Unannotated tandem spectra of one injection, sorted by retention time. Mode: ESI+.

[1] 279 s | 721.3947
#ProductMz	Relative intensity
353.1731	115
353.2243	104
355.1898	261
371.1823	397
372.1855	70
373.1994	205
389.1933	280
390.1956	114
391.2087	999
392.2130	216

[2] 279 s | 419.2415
#ProductMz	Relative intensity
89.9371	52
95.0858	74
107.8723	55
125.0963	76
167.0697	70
189.1125	96
227.1267	86
252.1823	55
385.2204	102
419.2472	999

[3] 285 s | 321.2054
#ProductMz	Relative intensity
107.0859	206
109.1014	222
135.0804	178
189.1279	222
215.1431	168
257.1900	506
275.1994	212
302.2189	167
303.1952	422
321.2043	999

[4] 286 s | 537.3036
#ProductMz	Relative intensity
121.0285	513
167.0706	192
177.0542	131
225.0733	165
245.0806	999
339.1227	88
364.2491	133
367.1182	105
399.1417	91
537.3066	336

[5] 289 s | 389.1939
#ProductMz	Relative intensity
50.9701	28
56.0583	25
81.0703	39
125.0949	31
166.0396	30
203.1061	238
233.0768	30
349.1388	47
389.1906	999

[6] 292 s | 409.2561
#ProductMz	Relative intensity
67.0547	31
81.0705	41
83.0860	40
89.0948	29
95.0856	40
107.0491	40
181.0844	50
369.1955	52
387.2060	34
409.2614	999

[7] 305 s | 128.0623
#ProductMz	Relative intensity
55.0550	49
67.0550	72
69.0344	44
69.0706	39
81.0704	70
85.0072	52
109.0286	45
109.1015	63
122.0201	39
128.0622	999

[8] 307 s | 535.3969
#ProductMz	Relative intensity
145.0285	48
177.0541	116
223.0577	21
390.7191	16
535.3967	999

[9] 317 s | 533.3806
#ProductMz	Relative intensity
63.9515	64
69.0707	71
91.0550	83
99.9987	84
105.0331	81
140.1045	77
164.9912	65
308.6704	72
417.2346	82
533.3810	999

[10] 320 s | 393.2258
#ProductMz	Relative intensity
63.9987	48
81.0705	54
91.0553	49
95.0858	102
107.0860	54
137.0606	65
239.0062	45
250.8551	47
351.1840	68
393.2239	999

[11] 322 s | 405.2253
#ProductMz	Relative intensity
61.9993	60
105.0334	62
150.1898	79
235.1431	68
237.8006	77
239.1091	86
265.7228	74
300.2955	69
405.2218	999

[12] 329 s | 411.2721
#ProductMz	Relative intensity
67.0553	28
71.9570	25
72.9609	27
109.1019	38
133.1013	28
260.8438	27
279.9833	33
369.1897	35
389.8479	27
411.2733	999

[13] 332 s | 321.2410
#ProductMz	Relative intensity
81.0705	281
93.0703	246
95.0858	251
109.1015	202
121.1014	259
151.1121	243
257.1906	252
275.2007	237
303.1956	330
321.2406	999

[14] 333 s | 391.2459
#ProductMz	Relative intensity
54.9040	55
91.8829	55
121.0642	57
136.9751	57
264.1347	54
314.9487	55
349.6752	62
369.1956	90
373.2000	132
391.2460	999

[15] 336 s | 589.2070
#ProductMz	Relative intensity
137.0597	492
161.0597	222
175.0753	189
189.0547	999
189.0907	135
205.0494	157
247.0603	311
297.1129	143
325.1434	162
343.1535	128

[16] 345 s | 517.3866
#ProductMz	Relative intensity
81.0702	49
91.0541	46
104.1072	94
172.1398	47
184.0733	100
202.8418	42
255.2650	43
268.8762	43
497.2307	50
517.3854	999

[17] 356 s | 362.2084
#ProductMz	Relative intensity
209.1169	33
321.1820	999
322.1849	107
339.1934	82

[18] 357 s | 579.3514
#ProductMz	Relative intensity
69.0707	64
83.0860	65
97.1017	82
109.1014	60
199.2423	60
271.7205	61
351.2155	113
407.2466	63
434.9057	64
579.3524	999

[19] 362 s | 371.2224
#ProductMz	Relative intensity
57.0707	54
67.0550	95
81.0706	75
83.0860	103
95.0859	125
105.0337	84
109.1015	73
125.0964	53
315.1584	62
371.2201	999

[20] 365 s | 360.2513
#ProductMz	Relative intensity
61.9886	350
81.0703	439
187.1126	923
301.3400	418
315.1941	718
318.2126	999
320.1314	470
321.0949	564

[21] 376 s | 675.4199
#ProductMz	Relative intensity
191.1044	59
273.8729	53
323.1982	560
329.1717	106
341.2086	659
342.2100	95
357.1622	61
357.2040	999
358.2085	96
376.1037	46

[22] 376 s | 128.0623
#ProductMz	Relative intensity
55.0549	40
57.0708	45
69.0704	35
78.9836	31
80.9847	32
83.0862	56
85.0074	78
94.0128	29
109.0659	36
128.0622	999

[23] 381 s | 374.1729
#ProductMz	Relative intensity
305.1508	127
333.1459	999
334.1497	109
351.1544	51

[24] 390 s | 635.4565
#ProductMz	Relative intensity
319.1940	483
320.1965	40
337.2049	999
338.2086	88
355.2155	420
360.2203	43
373.2259	50

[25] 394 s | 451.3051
#ProductMz	Relative intensity
69.0707	91
81.0704	125
95.0859	95
109.1017	127
131.0853	78
149.0207	150
195.0990	208
335.2184	217
405.2743	88
451.3035	999

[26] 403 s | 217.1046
#ProductMz	Relative intensity
69.0705	51
105.0699	72
133.1017	78
143.0702	72
143.0854	48
147.0803	46
161.1329	90
171.1169	65
175.8791	52
217.1043	999

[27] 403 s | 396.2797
#ProductMz	Relative intensity
71.0863	64
95.0859	111
109.1017	107
115.8572	72
116.0420	74
243.9251	80
337.2061	238
396.2784	999

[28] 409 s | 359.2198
#ProductMz	Relative intensity
67.0551	63
95.0861	71
99.0821	47
120.8861	59
248.8095	57
317.2083	94
319.2241	999
359.2205	734

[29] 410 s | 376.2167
#ProductMz	Relative intensity
56.9655	36
173.1688	45
229.0748	46
335.1893	451
353.1995	999
354.2021	120
368.2798	52
371.2090	218
376.2122	59

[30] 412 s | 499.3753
#ProductMz	Relative intensity
153.0890	73
187.1121	201
197.1050	70
206.9341	72
315.1945	135
357.9467	86
408.1620	73
430.9895	77
437.1411	73
499.3759	999

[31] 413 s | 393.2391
#ProductMz	Relative intensity
71.0861	104
81.0704	81
95.0858	75
155.0108	83
179.0875	73
353.2027	94
369.1759	100
370.1749	195
371.2157	85
393.2373	999

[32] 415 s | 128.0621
#ProductMz	Relative intensity
50.9867	24
57.0707	40
81.0705	46
85.0073	122
128.0621	999

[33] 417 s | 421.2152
#ProductMz	Relative intensity
357.1711	34
375.1832	154
393.1943	999
394.1978	100
398.2009	40
411.2046	58
416.2100	129

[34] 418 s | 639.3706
#ProductMz	Relative intensity
339.1641	63
339.2206	73
341.2063	212
342.2097	264
343.2140	69
357.1727	433
358.1730	56
375.1825	242
393.1943	999
394.1979	110

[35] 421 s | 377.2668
#ProductMz	Relative intensity
71.0861	197
95.0852	69
99.0807	153
109.1012	88
131.1742	71
225.0907	80
256.1563	76
286.2087	71
348.2701	85
377.2656	999

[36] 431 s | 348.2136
#ProductMz	Relative intensity
85.0655	45
90.9792	39
114.9262	47
176.0680	309
218.0781	382
255.8498	50
331.2157	71
348.2145	999

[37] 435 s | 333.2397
#ProductMz	Relative intensity
107.0854	38
149.0954	30
150.0999	41
197.1165	31
231.1377	40
251.1792	38
269.1905	76
287.2018	54
315.1959	115
333.2397	999

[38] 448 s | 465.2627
#ProductMz	Relative intensity
337.1769	140
377.1990	203
378.2016	98
395.2099	999
396.2136	505
397.2202	62
400.2162	113
418.2265	314
419.2303	127
465.2592	136

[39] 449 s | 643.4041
#ProductMz	Relative intensity
341.1770	84
359.1890	425
377.1992	353
378.2058	81
395.2104	999
396.2134	81
413.2232	79
609.5712	51
643.4047	61

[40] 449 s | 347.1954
#ProductMz	Relative intensity
61.0567	8
73.0094	7
83.0253	7
347.1953	999

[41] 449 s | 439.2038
#ProductMz	Relative intensity
307.1139	122
313.0881	62
325.1237	175
331.0984	117
341.1198	62
398.1779	111
416.1877	999
417.1906	120
434.1982	70
439.2007	92

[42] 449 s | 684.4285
#ProductMz	Relative intensity
172.1792	39
249.0210	45
356.1948	41
359.1466	65
359.1885	407
377.1994	426
395.2102	999
396.2126	55
518.0233	49
661.4175	59

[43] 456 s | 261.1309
#ProductMz	Relative intensity
95.0856	70
162.9550	74
176.1846	77
219.1749	201
243.2098	82
261.1304	999

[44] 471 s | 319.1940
#ProductMz	Relative intensity
52.9485	105
56.9655	291
59.0606	100
319.1936	999

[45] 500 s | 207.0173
#ProductMz	Relative intensity
115.9643	999
116.9721	37
133.9747	466
148.0869	34
156.9901	64
165.1134	57
165.9906	59
184.0016	147

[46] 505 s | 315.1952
#ProductMz	Relative intensity
83.0582	53
147.9773	61
187.1115	999
188.1142	110
199.1106	66
269.1892	139
269.7451	64
315.1953	796

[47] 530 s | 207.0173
#ProductMz	Relative intensity
115.9642	999
116.9717	40
124.0870	33
133.9746	508
148.0867	59
156.9906	65
165.1135	97
165.9905	112
166.0973	45
184.0017	176

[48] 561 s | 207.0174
#ProductMz	Relative intensity
115.9643	999
116.9725	47
133.9746	466
156.9902	63
165.1136	89
165.9910	50
166.0977	39
184.0015	148

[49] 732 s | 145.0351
#ProductMz	Relative intensity
84.9602	106
97.0080	82
121.9663	113
122.0193	999
145.0351	42

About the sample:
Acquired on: Q Exactive
This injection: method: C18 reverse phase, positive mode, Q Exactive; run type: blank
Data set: ONR Primary - Stool and Plasma
Accession: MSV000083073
